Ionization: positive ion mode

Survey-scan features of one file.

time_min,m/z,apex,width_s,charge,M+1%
0.31,216.950,7.8e3,1,-,-
0.31,73.530,6.8e3,2,-,-
0.31,159.560,6.0e3,2,-,-
0.31,152.036,5.7e3,2,-,-
0.31,216.634,5.4e3,1,-,-
0.31,153.033,4.6e3,2,-,-
0.31,171.149,1.7e4,3,-,-
0.31,342.103,8.3e3,1,-,-
0.31,300.079,7.6e3,2,-,-
0.31,204.133,5.3e3,1,-,-
0.31,109.075,5.3e3,2,-,-
0.31,364.174,4.9e3,1,-,-
0.32,309.167,1.3e4,1,-,-
0.32,262.143,6.8e3,2,-,-
0.32,188.175,3.1e4,2,-,-
0.32,169.094,1.8e4,1,-,-
0.32,421.135,1.5e4,1,-,-
0.32,472.986,1.2e4,1,-,-
0.33,420.972,3.3e4,1,-,-
0.33,320.871,3.3e4,1,-,-
0.33,494.982,2.4e4,1,-,-
0.33,304.896,2.1e4,2,-,-
0.33,200.041,1.7e4,1,-,-
0.33,189.160,1.6e4,2,-,-
0.33,327.053,1.4e4,1,-,-
0.33,436.949,1.2e4,1,-,-
0.33,178.058,1.0e4,2,-,-
0.33,471.136,8.4e3,2,-,-
0.33,580.941,7.8e3,1,-,-
0.33,512.952,6.8e3,2,-,-
0.33,627.027,5.7e3,1,-,-
0.33,714.922,5.2e3,1,-,-
0.33,394.877,2.9e4,1,-,-
0.33,387.008,2.6e4,1,-,-
0.33,526.927,2.2e4,1,-,-
0.33,342.862,2.1e4,1,-,-
0.33,367.964,1.5e4,1,-,-
0.33,124.922,1.5e4,1,-,-
0.33,630.793,1.5e4,1,-,-
0.33,376.976,1.4e4,1,-,-
